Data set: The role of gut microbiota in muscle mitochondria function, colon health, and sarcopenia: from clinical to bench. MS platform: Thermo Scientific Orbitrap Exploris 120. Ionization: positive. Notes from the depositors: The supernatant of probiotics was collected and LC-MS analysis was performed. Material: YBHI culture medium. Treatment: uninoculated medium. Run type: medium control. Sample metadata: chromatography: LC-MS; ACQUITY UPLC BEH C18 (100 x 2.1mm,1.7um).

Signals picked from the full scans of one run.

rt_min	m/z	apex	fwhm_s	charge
3.14	670.3	5.8e5	7	-
3.14	429.9	4.5e5	2	-
3.14	527.9	3.7e5	3	-
3.14	352.1	3.3e5	6	-
3.14	406.0	2.9e5	5	-
3.14	362.1	2.9e5	5	-
3.15	234.0	2.5e6	3	-
3.15	308.0	9.3e5	3	-
3.15	277.0	8.7e5	3	-
3.15	156.0	7.9e5	3	-
3.15	602.1	5.2e5	2	-
3.16	232.1	1.8e6	4	-
3.16	472.2	7.7e5	3	-
3.16	473.3	6.2e5	3	-
3.16	393.1	3.7e5	4	-
3.16	331.1	2.9e5	3	-
3.17	322.2	2.6e6	3	1
3.17	504.2	2.6e6	3	1
3.17	293.1	2.0e6	3	-
3.17	351.2	1.6e6	3	-
3.17	711.2	1.1e6	3	-
3.17	270.1	1.0e6	5	1
3.17	632.3	7.2e5	5	1
3.17	477.2	6.0e5	3	-
3.17	759.4	5.8e5	3	-
3.17	488.3	5.5e5	4	-
3.17	315.1	5.4e5	2	-
3.17	827.3	3.9e5	6	1
3.17	449.2	3.5e5	5	-
3.17	181.1	3.4e5	3	-
3.17	267.0	3.1e5	3	-
3.17	644.3	3.0e5	5	-
3.17	639.2	2.7e5	3	-
3.17	263.0	2.5e5	3	-
3.18	750.3	2.8e6	3	-
3.18	524.3	2.8e6	5	-
3.18	635.3	2.8e6	3	1
3.18	437.2	2.7e6	4	-
3.18	191.1	2.4e6	3	-
3.18	387.3	2.3e6	3	-
3.18	876.4	1.9e6	3	1
3.18	614.3	1.5e6	5	1
3.18	269.2	1.4e6	4	-
3.18	373.3	1.4e6	3	-
3.18	333.2	1.4e6	5	-
3.18	276.1	1.3e6	2	-
3.18	584.2	1.0e6	3	-
3.18	183.1	1.0e6	5	-
3.18	647.4	9.5e5	3	1
3.18	340.2	9.0e5	4	-
3.18	685.3	8.3e5	3	-
3.18	814.5	7.7e5	5	-
3.18	619.8	7.7e5	4	-
3.18	371.1	7.5e5	5	-
3.18	332.1	7.5e5	3	-
3.18	389.1	7.4e5	3	-
3.18	515.2	7.2e5	3	-
3.18	412.2	7.2e5	5	-
3.18	394.2	6.3e5	5	-
3.18	259.1	6.1e5	3	-
3.18	450.2	5.0e5	3	-
3.18	383.1	4.6e5	3	-
3.18	601.2	4.3e5	4	1
3.18	641.3	4.2e5	5	1
3.18	810.4	4.1e5	7	-
3.18	421.2	4.0e5	5	-
3.18	749.3	3.9e5	3	-
3.18	378.2	3.9e5	13	-
3.18	746.4	3.8e5	6	-
3.18	654.3	3.6e5	3	-
3.18	597.2	3.4e5	3	-
3.18	939.5	3.3e5	5	-
3.18	581.3	3.2e5	3	-
3.18	777.4	3.0e5	3	-
3.18	307.1	2.8e5	4	-
3.18	626.3	2.7e5	5	-
3.19	198.1	4.7e5	7	-
3.20	74.9	2.2e6	4	-
3.20	79.1	1.8e6	4	-
3.20	166.1	1.6e6	17	-
3.20	75.0	7.4e5	3	-
3.20	79.3	6.0e5	3	-
3.20	667.4	5.3e5	4	-
3.20	772.4	4.6e5	5	-
3.20	458.2	4.5e5	3	-
3.20	125.0	3.8e5	3	-
3.20	379.1	2.7e5	5	-
3.20	663.4	2.6e5	3	-
3.20	125.1	2.5e5	3	-
3.21	230.1	3.0e6	3	1
3.21	789.3	2.9e6	5	1
3.21	1079.6	2.2e6	4	1
3.21	1117.6	2.1e6	5	1
3.21	245.2	1.7e6	3	-
3.21	184.1	1.4e6	3	-
3.21	317.2	1.2e6	7	-
3.21	603.3	1.1e6	5	1
3.21	355.1	1.1e6	7	-
3.21	696.3	1.0e6	3	1
3.21	195.1	8.4e5	3	-
3.21	371.2	7.4e5	5	-
3.21	83.5	6.6e5	5	-
3.21	302.1	5.8e5	3	-
3.21	203.1	5.7e5	3	-
3.21	284.1	4.1e5	7	-
3.21	268.1	3.6e5	3	-
3.21	496.2	2.6e5	7	-
3.21	495.2	2.6e5	4	-
3.23	373.2	2.0e6	3	-
3.23	130.1	1.3e6	3	-
3.23	380.2	1.3e6	5	-
3.23	411.2	8.3e5	3	-
3.23	357.2	7.6e5	4	-
3.23	722.4	6.4e5	3	-
3.23	100.1	5.1e5	5	-
3.23	334.2	4.2e5	5	-
3.23	634.3	4.0e5	8	-
3.23	419.1	3.9e5	5	-
3.23	367.1	3.6e5	2	-
3.23	600.8	2.9e5	3	-
3.23	479.2	2.8e5	3	-
3.23	127.1	2.7e5	5	-
3.23	368.1	2.4e5	5	-
3.24	173.1	2.3e6	4	-
3.24	616.2	2.2e6	4	1
3.24	131.1	1.8e6	4	-
3.24	120.1	1.2e6	3	-
3.24	104.1	7.1e5	3	-
3.24	167.1	3.1e5	9	-
3.25	452.2	3.0e6	6	-
3.25	277.1	2.8e6	3	-
3.25	430.2	2.2e6	4	-
3.25	578.3	2.1e6	3	1
3.25	433.2	1.1e6	3	-
3.25	344.0	1.0e6	4	-
3.25	470.2	9.7e5	3	-
3.25	315.0	9.2e5	3	-
3.25	270.1	8.3e5	3	-
3.25	537.2	5.4e5	6	-
3.25	112.1	5.0e5	5	-
3.25	74.1	4.6e5	10	-
3.25	185.1	3.5e5	15	-
3.25	567.2	3.1e5	7	-
3.25	159.1	2.5e5	5	-
3.26	244.1	1.8e6	4	-
3.26	336.2	1.4e6	4	-
3.26	157.1	1.4e6	3	-
3.26	129.1	7.6e5	4	-
3.26	225.1	5.3e5	3	-
3.26	197.1	4.8e5	4	-
3.27	593.2	3.7e6	3	1
3.27	366.2	2.5e6	7	-
3.27	381.2	1.7e6	9	-
3.27	562.3	1.3e6	5	-
3.27	356.2	1.2e6	3	-
3.27	257.2	9.7e5	5	-
3.27	660.9	8.1e5	3	-
3.27	392.2	7.9e5	4	-
3.27	679.9	7.0e5	3	-
3.27	542.3	7.0e5	3	-
3.27	499.3	6.9e5	2	-
3.27	565.2	6.5e5	5	-
3.27	680.4	6.3e5	3	-
3.27	339.2	5.1e5	3	-
3.27	424.2	4.1e5	7	-
3.27	1023.1	3.3e5	4	-
3.27	808.4	3.2e5	6	1
3.27	902.5	3.2e5	3	-
3.28	472.2	3.7e6	3	-
3.28	529.2	3.7e6	3	1
3.28	215.1	3.6e6	6	-
3.28	88.5	2.8e6	3	-
3.28	374.2	2.4e6	3	1
3.28	528.3	2.4e6	6	-
3.28	84.4	2.1e6	3	-
3.28	272.2	1.8e6	5	-
3.28	510.2	1.3e6	3	-
3.28	812.4	1.1e6	3	-
3.28	88.6	1.0e6	3	-
3.28	574.3	9.8e5	3	-
3.28	498.3	7.3e5	5	-
3.28	248.1	7.2e5	8	-
3.28	410.2	7.2e5	4	-
3.28	850.4	5.5e5	3	-
3.28	485.3	5.2e5	5	-
3.28	669.4	4.8e5	3	-
3.28	762.4	4.4e5	3	-
3.29	209.1	3.1e6	5	1
3.29	620.3	2.7e6	3	1
3.29	835.4	2.3e6	4	1
3.29	84.1	1.1e6	3	-
3.29	687.4	9.8e5	5	-
3.29	422.2	9.7e5	8	-
3.29	312.1	7.7e5	5	-
3.29	658.3	6.6e5	5	-
3.29	114.0	6.4e5	4	-
3.29	348.2	5.4e5	4	-
3.29	623.3	5.0e5	6	-
3.29	199.1	4.5e5	11	-
3.29	716.4	4.5e5	3	1
3.29	274.1	4.4e5	3	-
3.29	600.3	3.9e5	7	-
3.29	549.8	3.7e5	7	-
3.29	413.2	3.6e5	7	-
3.29	141.1	3.3e5	11	-
3.29	724.4	3.2e5	5	-
3.30	459.3	1.5e6	3	-
3.30	435.2	1.2e6	4	1
3.30	102.1	8.3e5	5	-
3.30	206.1	8.3e5	3	-
3.30	745.4	5.0e5	5	-
3.30	438.2	4.2e5	9	-
3.30	388.2	3.5e5	5	-
3.30	690.3	2.7e5	12	-
3.30	570.3	2.4e5	9	-
3.32	686.4	2.4e6	5	-
3.32	431.2	2.3e6	6	1
3.32	241.1	2.1e6	3	-
3.32	775.4	1.8e6	3	-
3.32	710.4	1.7e6	4	-
3.32	833.4	1.5e6	3	1
3.32	524.2	1.4e6	3	-
3.32	168.1	1.2e6	5	-
3.32	240.1	1.1e6	3	-
3.32	314.2	1.1e6	7	-
3.32	316.1	1.0e6	3	-
3.32	518.2	8.1e5	5	-
3.32	338.1	7.6e5	2	-
3.32	285.1	6.9e5	4	-
3.32	384.2	6.9e5	3	-
3.32	261.1	6.3e5	5	-
3.32	813.4	5.9e5	4	-
3.32	490.3	5.4e5	3	-
3.32	223.1	5.0e5	3	-
3.32	765.9	4.3e5	3	-
3.32	550.3	4.0e5	5	-
3.32	815.4	3.9e5	4	-
3.32	124.1	3.7e5	5	-
3.32	265.1	3.7e5	4	-
3.32	305.2	3.7e5	3	-
3.32	593.3	3.6e5	6	-
3.32	666.3	3.3e5	8	-
3.32	810.0	3.1e5	5	-
3.32	386.2	2.8e5	7	-
3.32	883.5	2.6e5	7	-
3.34	343.2	4.0e6	4	1
3.34	646.4	3.7e6	3	1
3.34	280.1	3.0e6	4	-
3.34	373.3	2.2e6	3	-
3.34	239.1	2.2e6	3	-
3.34	174.1	2.0e6	11	1
3.34	653.4	1.7e6	3	-
3.34	195.1	1.7e6	3	-
3.34	423.2	1.7e6	5	-
3.34	276.1	1.3e6	11	-
3.34	691.3	1.2e6	3	-
3.34	194.1	1.2e6	3	-
3.34	613.2	9.9e5	4	-
3.34	453.2	9.2e5	8	-
3.34	404.2	9.0e5	4	-
3.34	342.2	8.1e5	3	-
3.34	190.1	7.8e5	3	-
3.34	700.4	7.6e5	6	-
3.34	417.2	7.4e5	4	-
3.34	465.2	6.6e5	3	-
3.34	367.1	6.1e5	5	-
3.34	243.1	6.1e5	3	-
3.34	741.3	5.9e5	3	-
3.34	328.2	5.7e5	13	-
3.34	128.1	5.5e5	14	-
3.34	302.2	5.3e5	8	-
3.34	454.3	4.9e5	3	-
3.34	126.1	3.7e5	15	-
3.34	511.3	3.5e5	7	-
3.34	558.8	3.4e5	3	-
3.34	585.3	3.1e5	4	-
3.34	464.2	3.0e5	3	-
3.34	104.1	2.8e5	4	-
3.34	1074.5	2.6e5	3	-
3.35	644.3	3.7e6	3	-
3.35	559.3	3.1e6	4	1
3.35	829.4	2.9e6	3	1
3.35	143.1	2.8e6	3	-
3.35	867.4	2.2e6	3	1
3.35	216.1	2.1e6	3	-
3.35	286.2	1.8e6	3	-
3.35	426.2	1.4e6	3	1
3.35	1036.6	1.4e6	5	-
3.35	859.4	1.4e6	3	1
3.35	278.1	1.2e6	3	-
3.35	897.4	1.2e6	2	-
3.35	213.1	9.7e5	3	-
3.35	736.9	9.5e5	3	-
3.35	674.3	9.0e5	3	-
3.35	283.1	8.8e5	3	-
3.35	736.4	8.2e5	6	1
3.35	572.2	7.9e5	4	-
3.35	1045.1	7.7e5	4	-
3.35	337.2	6.8e5	4	-
3.35	1055.6	6.8e5	4	-
3.35	447.2	6.0e5	6	-
3.35	1056.1	5.4e5	3	-
3.35	310.1	5.4e5	11	-
3.35	494.3	4.4e5	3	-
3.35	403.2	4.4e5	8	-
3.35	377.2	4.0e5	14	-
3.35	474.3	3.4e5	9	-
3.35	463.2	3.3e5	7	-
3.35	617.3	3.3e5	3	-
3.35	558.3	2.9e5	6	-
3.36	244.1	2.5e6	3	-
3.36	821.4	2.5e6	5	-
3.36	619.3	2.4e6	4	-
3.36	738.4	2.4e6	3	1
3.36	408.2	2.3e6	4	1
3.36	711.4	2.2e6	3	1
3.36	229.2	2.0e6	3	-
3.36	756.4	1.9e6	3	1
3.36	583.2	1.8e6	3	-
3.36	763.9	1.8e6	3	1
3.36	711.9	1.8e6	3	-
3.36	768.3	1.7e6	3	1
3.36	81.3	1.6e6	3	-
3.36	764.4	1.4e6	4	-
3.36	456.3	1.2e6	3	-
3.36	383.2	1.2e6	3	-
3.36	662.3	1.1e6	4	-
3.36	534.3	1.0e6	3	1
3.36	1037.1	9.2e5	5	-
3.36	612.3	8.4e5	3	-
3.36	443.2	7.5e5	5	-
3.36	319.2	7.5e5	2	-
3.36	553.2	7.2e5	4	1
3.36	1044.6	6.7e5	3	-
3.36	461.3	6.4e5	5	-
3.36	484.3	5.9e5	4	-
3.36	318.1	5.6e5	5	-
3.36	627.3	4.6e5	7	-
3.36	235.1	4.5e5	15	-
3.36	212.1	4.5e5	3	-
3.36	364.2	4.2e5	5	-
3.36	521.3	4.2e5	4	1
3.36	783.3	3.6e5	5	-
3.36	771.9	3.5e5	3	-
3.36	211.1	3.2e5	5	-
3.36	460.3	3.2e5	7	-
3.36	509.2	2.9e5	4	-
3.36	390.2	2.8e5	7	-
3.36	638.4	2.6e5	3	-
3.37	253.1	2.8e6	5	-
3.37	698.3	2.6e6	3	-
3.37	752.9	2.6e6	3	1
3.37	547.2	2.0e6	3	1
3.37	405.2	2.0e6	3	-
3.37	498.2	1.9e6	3	-
3.37	709.3	1.4e6	3	-
3.37	72.1	1.3e6	5	-
3.37	237.1	1.3e6	3	-
3.37	300.2	1.0e6	3	-
3.37	766.9	9.4e5	3	-
3.37	610.3	7.8e5	3	-
3.37	73.2	6.0e5	3	-
3.37	242.1	5.2e5	8	-
3.37	541.2	4.9e5	8	-
3.37	488.3	4.5e5	6	1
3.37	782.9	4.1e5	3	-
3.37	368.2	3.1e5	4	-
3.38	752.3	3.0e6	3	1
3.38	320.2	1.3e6	3	-
3.38	722.5	1.2e6	5	-
3.38	722.9	9.2e5	5	-
3.38	1047.6	8.3e5	7	-
3.38	323.2	8.0e5	4	-
3.38	382.2	5.9e5	4	-
3.38	775.9	5.5e5	3	-
3.38	479.2	4.7e5	6	-
3.38	365.2	4.6e5	5	-
3.40	644.9	2.6e6	4	-
3.40	307.0	2.6e6	2	-
3.40	798.3	2.5e6	3	-
3.40	776.3	1.9e6	3	1
3.40	865.4	1.7e6	3	-
3.40	285.0	1.4e6	9	-
3.40	887.4	1.4e6	3	-
3.40	725.3	1.1e6	4	-
3.40	317.1	6.4e5	5	-
3.40	247.0	5.3e5	2	-
3.41	389.0	2.4e6	3	-
3.41	703.4	1.4e6	7	-
3.41	673.9	1.4e6	3	-
3.41	471.0	1.2e6	2	-
3.41	553.0	1.1e6	3	-
3.41	729.4	1.1e6	3	-
3.41	635.1	1.1e6	3	-
3.41	418.1	8.2e5	3	-
3.41	647.5	7.6e5	4	-
3.41	688.4	7.5e5	5	-
3.41	661.0	6.0e5	7	-
3.42	734.5	3.3e6	3	-
3.42	638.0	3.1e6	3	-
